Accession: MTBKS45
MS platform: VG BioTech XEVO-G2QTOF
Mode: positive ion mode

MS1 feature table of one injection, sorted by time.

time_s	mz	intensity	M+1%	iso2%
469	110.522	3.4e2	-	-
469	139.987	3.0e2	-	-
469	159.965	3.3e2	-	-
469	158.003	3.8e2	-	-
470	169.978	3.6e2	-	-
470	113.964	3.2e2	-	-
470	111.521	4.8e2	-	-
470	182.988	5.2e2	12	-
471	171.150	4.2e2	-	-
471	113.019	3.2e2	-	-
471	137.988	2.9e2	-	-
471	110.522	3.4e2	-	-
471	184.982	3.9e2	-	-
471	184.990	3.2e2	14	-
471	128.954	2.8e2	-	-
472	169.977	3.0e2	-	-
472	199.993	2.9e2	-	-
474	199.989	4.2e2	-	-
474	112.519	3.2e2	-	-
474	171.993	3.0e2	-	-
475	154.991	3.4e2	-	-
475	139.988	3.8e2	-	-
475	111.521	4.7e2	-	-
475	186.984	3.1e2	-	-
475	141.963	4.0e2	-	-
477	184.986	5.4e2	-	-
477	199.989	4.0e2	-	-
477	158.005	3.3e2	-	-
477	113.963	3.0e2	-	-
478	141.959	4.9e2	-	-
478	110.521	3.6e2	-	-
478	112.519	3.4e2	-	-
478	159.967	3.0e2	-	-
479	169.981	3.4e2	-	-
479	158.003	3.6e2	-	-
479	156.968	3.2e2	-	-
479	169.977	3.5e2	-	-
480	171.147	2.8e2	-	-
480	154.992	3.2e2	-	-
480	113.964	4.7e2	-	-
480	199.989	3.5e2	-	-
480	112.519	3.3e2	-	-
481	158.006	2.8e2	-	-
482	137.989	2.7e2	-	-
482	139.992	3.9e2	-	-
482	112.516	2.8e2	-	-
482	154.990	3.4e2	-	-
482	110.522	2.9e2	-	-
483	113.016	3.2e2	-	-
483	184.986	6.6e2	-	-
483	199.989	3.9e2	-	-
484	182.986	5.7e2	-	-
484	199.986	3.9e2	-	-
484	171.993	3.1e2	-	-
484	128.951	3.9e2	-	-
484	184.983	5.3e2	-	-
484	110.525	2.7e2	-	-
485	241.886	2.9e2	-	-
485	158.001	3.0e2	-	-
485	139.989	4.5e2	-	-
485	110.522	3.6e2	-	-
485	137.987	2.8e2	-	-
485	154.991	4.5e2	-	-
486	110.520	3.8e2	-	-
486	141.959	5.7e2	-	-
487	141.955	3.7e2	-	-
487	112.521	3.0e2	-	-
488	182.988	5.9e2	-	-
488	112.519	3.1e2	-	-
488	113.016	2.8e2	-	-
489	110.521	3.5e2	-	-
489	199.986	2.9e2	-	-
489	182.985	6.6e2	-	-
489	169.976	3.6e2	-	-
489	111.521	5.6e2	-	-
489	171.148	2.9e2	-	-
490	113.962	3.3e2	-	-
490	186.982	3.2e2	-	-
490	318.303	3.2e2	-	-
491	128.950	2.9e2	-	-
492	169.976	2.9e2	-	-
492	171.991	2.8e2	-	-
493	137.988	3.2e2	-	-
493	113.017	3.5e2	-	-
493	318.297	3.1e2	-	-
493	139.988	3.8e2	-	-
493	158.002	3.6e2	-	-
495	113.964	2.7e2	-	-
495	130.008	3.0e2	-	-
496	110.521	3.7e2	-	-
496	199.988	3.1e2	-	-
496	139.988	5.8e2	-	-
496	159.965	3.2e2	-	-
496	113.017	3.8e2	-	-
497	128.951	3.1e2	-	-
498	110.523	3.1e2	-	-
498	171.994	2.9e2	-	-
498	158.002	3.1e2	-	-
498	169.979	3.0e2	-	-
498	137.987	2.7e2	-	-
499	112.518	3.3e2	-	-
500	184.986	5.5e2	-	-
500	154.990	3.4e2	-	-
500	112.517	3.0e2	-	-
500	109.022	2.9e2	-	-
501	139.988	2.9e2	-	-
501	113.964	3.3e2	14	-
501	130.966	5.5e2	9	-
501	186.979	3.5e2	-	-
501	171.150	2.9e2	-	-
502	110.519	3.0e2	-	-
502	186.984	2.9e2	-	-
502	128.951	2.9e2	-	-
502	169.978	2.8e2	-	-
503	154.986	3.5e2	-	-
503	156.968	2.8e2	-	-
503	110.519	4.2e2	-	-
503	139.988	4.4e2	-	-
503	113.018	3.0e2	-	-
503	110.519	3.2e2	-	-
503	186.981	3.7e2	-	-
504	112.519	3.2e2	-	-
504	141.958	6.1e2	-	-
504	140.995	2.9e2	-	-
504	137.989	3.1e2	-	-
504	130.968	4.5e2	-	-
505	112.517	3.0e2	-	-
505	130.966	4.6e2	-	-
505	111.523	3.7e2	-	-
505	158.002	3.0e2	-	-
505	171.148	2.7e2	-	-
506	113.017	4.7e2	-	-
506	182.986	6.0e2	-	-
506	129.127	5.2e2	-	-
506	171.150	3.8e2	-	-
506	158.004	3.1e2	-	-
506	113.015	2.9e2	-	-
507	111.521	5.6e2	-	-
507	141.959	4.8e2	-	-
507	154.990	3.9e2	-	-
508	110.519	3.9e2	-	-
508	112.517	3.1e2	-	-
508	111.518	2.9e2	-	-
508	184.985	6.5e2	-	-
508	199.987	3.4e2	-	-
509	128.951	3.1e2	-	-
509	110.520	2.9e2	-	-
509	223.188	3.0e2	-	-
509	169.980	2.9e2	-	-
509	111.521	6.1e2	-	-
509	111.117	2.9e2	-	-
509	156.991	3.0e2	-	-
510	113.015	3.0e2	-	-
510	112.519	2.9e2	-	-
510	154.990	4.3e2	-	-
511	130.967	5.0e2	-	-
511	141.960	5.7e2	-	-
511	186.980	2.7e2	-	-
511	171.150	2.8e2	-	-
511	182.985	5.7e2	-	-
512	110.521	3.5e2	-	-
512	199.988	3.2e2	-	-
512	141.983	2.7e2	-	-
512	154.991	4.3e2	-	-
512	113.962	2.8e2	-	-
513	182.986	4.8e2	-	-
513	186.982	4.1e2	-	-
513	171.991	2.7e2	-	-
514	110.521	3.4e2	-	-
514	111.522	5.7e2	-	-
514	128.953	3.1e2	-	-
514	113.964	3.1e2	-	-
514	141.957	4.9e2	-	-
515	200.997	3.1e2	-	-
515	154.990	4.4e2	-	-
515	158.006	4.0e2	-	-
515	112.519	3.6e2	-	-
515	182.986	5.5e2	-	-
516	199.986	2.8e2	-	-
516	128.953	3.1e2	-	-
517	139.987	3.8e2	-	-
517	184.986	6.7e2	-	-
517	113.017	3.7e2	-	-
517	128.949	3.0e2	-	-
517	112.518	3.6e2	-	-
517	139.991	3.2e2	-	-
518	111.522	6.5e2	-	-
518	110.523	4.2e2	-	-
518	139.988	5.2e2	-	-
518	140.998	2.8e2	-	-
518	158.003	4.4e2	-	-
518	154.990	4.2e2	-	-
519	184.987	6.6e2	-	-
519	128.950	3.0e2	-	-
519	220.178	5.0e2	-	-
519	199.987	3.6e2	-	-
519	186.981	2.8e2	-	-
519	113.019	4.0e2	-	-
520	182.985	6.7e2	-	-
520	220.176	3.2e2	-	-
520	110.519	3.1e2	-	-
520	353.267	3.1e2	-	-
521	154.989	2.8e2	-	-
521	154.993	3.2e2	-	-
521	158.005	3.4e2	-	-
522	110.522	3.4e2	-	-
522	111.524	3.6e2	-	-
522	186.982	3.9e2	-	-
522	199.988	3.3e2	-	-
523	128.950	2.8e2	-	-
523	111.117	4.6e2	-	-
523	113.964	3.4e2	-	-
523	219.172	3.0e2	-	-
523	112.521	3.2e2	-	-
524	111.117	3.6e2	-	-
524	112.518	3.1e2	-	-
524	128.952	2.9e2	-	-
524	100.510	2.9e2	-	-
525	110.519	5.5e2	-	-
525	158.002	2.9e2	-	-
525	113.015	3.0e2	-	-
526	111.521	6.0e2	-	-
526	130.966	4.4e2	-	-
526	199.988	3.0e2	-	-
526	154.990	4.2e2	-	-
527	110.521	4.1e2	-	-
527	113.961	3.9e2	-	-
527	130.967	3.3e2	-	-
528	182.981	3.1e2	-	-
528	149.986	2.8e2	-	-
528	130.051	2.9e2	-	-
528	171.150	3.4e2	-	-
528	186.981	3.4e2	-	-
529	113.964	3.2e2	-	-
529	140.996	3.7e2	-	-
530	130.969	3.4e2	-	-
530	130.966	4.0e2	-	-
530	171.151	2.8e2	-	-
530	112.519	4.4e2	-	-
530	182.984	5.4e2	-	-
530	186.982	4.4e2	-	-
531	139.991	3.0e2	-	-
531	199.989	3.1e2	-	-
532	139.987	4.6e2	-	-
532	110.522	3.5e2	-	-
532	130.966	3.9e2	-	-
533	181.124	5.3e2	-	-
533	154.993	3.4e2	-	-
533	199.989	3.2e2	-	-
533	181.120	4.6e2	-	-
533	154.988	4.8e2	-	-
533	186.981	4.2e2	-	-
534	171.150	2.8e2	-	-
534	113.016	5.4e2	-	-
534	182.988	4.4e2	-	-
534	110.520	4.9e2	-	-
535	113.019	4.4e2	-	-
535	223.987	2.7e2	-	-
535	186.980	4.0e2	-	-
535	241.884	3.0e2	-	-
535	140.995	2.8e2	-	-
535	137.988	3.0e2	-	-
535	223.992	2.9e2	-	-
535	109.021	2.8e2	-	-
536	112.519	3.7e2	-	-
537	113.964	3.1e2	-	-
537	154.990	4.7e2	-	-
537	128.951	3.3e2	-	-
537	110.521	3.4e2	-	-
538	113.017	4.5e2	-	-
538	368.307	3.9e2	24	-
538	368.301	5.6e2	-	-
538	110.518	2.9e2	-	-
539	158.003	3.0e2	-	-
539	375.212	2.8e2	-	-
539	182.985	6.4e2	-	-
539	154.990	3.2e2	-	-
540	375.218	3.8e2	-	-
541	518.327	3.5e2	-	-
541	128.950	2.8e2	-	-
542	368.301	3.6e2	36	-
542	182.986	5.4e2	18	-
542	186.984	3.8e2	-	-
543	111.521	6.8e2	-	-
543	186.954	6.0e2	-	-
543	100.511	2.7e2	-	-
543	139.989	4.8e2	-	-
544	154.990	3.5e2	-	-
544	199.985	3.0e2	-	-
544	154.993	2.8e2	-	-
544	110.520	3.8e2	-	-
545	111.524	3.9e2	-	-
545	143.961	3.4e2	-	-
545	130.967	3.7e2	-	-
545	199.988	3.0e2	-	-
545	354.288	2.7e2	-	-
545	186.958	6.5e2	-	-
546	141.960	3.8e2	-	-
546	112.521	4.3e2	-	-
546	182.989	3.4e2	-	-
546	158.004	3.0e2	-	-
546	186.981	5.4e2	-	-
547	141.956	3.1e2	-	-
547	110.521	2.8e2	-	-
547	187.125	2.9e2	-	-
547	139.991	4.1e2	-	-
547	223.987	2.7e2	-	-
548	154.990	3.5e2	-	-
548	112.519	4.3e2	-	-
548	141.959	4.0e2	-	-
548	113.963	3.0e2	-	-
548	182.989	3.6e2	-	-
549	139.988	5.2e2	-	-
549	171.152	3.1e2	-	-
549	113.019	3.7e2	-	-
550	131.534	2.8e2	-	-
551	130.966	3.4e2	-	-
551	199.991	2.8e2	-	-
553	182.986	5.6e2	-	-
553	110.522	4.3e2	-	-
553	112.520	2.8e2	-	-
554	111.521	6.8e2	-	-
554	182.962	3.2e2	-	-
554	154.989	3.1e2	-	-
554	186.985	3.5e2	-	-
555	223.990	2.8e2	-	-
555	139.990	3.8e2	-	-
555	112.519	4.3e2	-	-
555	186.982	3.6e2	-	-
556	131.533	3.0e2	-	-
557	113.016	5.5e2	-	-
557	140.998	3.0e2	-	-
558	456.680	3.4e2	-	-
558	110.522	3.6e2	-	-
558	112.519	5.3e2	-	-
559	140.994	2.9e2	-	-
559	182.990	3.2e2	-	-
559	154.991	3.3e2	-	-
560	158.003	3.1e2	-	-
560	113.016	4.4e2	-	-
561	140.996	3.1e2	-	-
561	113.964	2.9e2	-	-
562	112.519	4.4e2	-	-
562	158.001	2.8e2	-	-
562	169.978	3.4e2	-	-
562	139.988	6.2e2	-	-
562	182.963	3.4e2	-	-
563	182.986	6.0e2	-	-
563	130.967	3.6e2	-	-
563	110.521	2.8e2	-	-
563	141.959	5.3e2	-	-
564	186.983	4.3e2	-	-
565	154.991	3.3e2	-	-
565	111.524	6.0e2	-	-
565	186.980	3.8e2	-	-
565	112.522	2.8e2	-	-
566	154.993	2.8e2	-	-
566	130.967	3.4e2	-	-
566	128.950	2.8e2	-	-
566	141.961	3.5e2	-	-
566	175.120	2.8e2	-	-
567	182.985	4.1e2	-	-
567	201.204	3.0e2	-	-
567	182.987	6.1e2	-	-
568	154.992	2.9e2	-	-
568	141.959	3.3e2	-	-
568	139.992	3.1e2	-	-
568	182.959	2.9e2	-	-
569	186.983	3.9e2	-	-
569	110.519	3.0e2	-	-
570	141.960	4.4e2	-	-
570	140.996	3.3e2	-	-
570	141.957	3.0e2	-	-
570	113.964	2.9e2	-	-
570	186.953	4.2e2	-	-
571	141.984	3.3e2	-	-
572	141.982	2.9e2	-	-
572	158.004	2.7e2	-	-
572	141.961	4.2e2	-	-
572	186.979	2.8e2	-	-
572	140.998	2.9e2	-	-
573	110.522	3.4e2	-	-
573	154.994	2.8e2	-	-
573	182.982	3.6e2	-	-
574	110.519	2.9e2	-	-
574	110.522	3.6e2	-	-
574	171.155	3.2e2	-	-
574	141.983	3.4e2	-	-
575	186.957	5.8e2	-	-
575	223.989	3.0e2	-	-
575	141.959	4.7e2	-	-
575	182.962	2.8e2	-	-
576	186.982	5.4e2	-	-
576	112.519	6.7e2	-	-
577	223.987	3.5e2	-	-
577	186.985	4.7e2	-	-
577	154.991	2.9e2	-	-
578	141.958	4.1e2	-	-
578	140.999	2.8e2	-	-
578	158.004	3.7e2	-	-
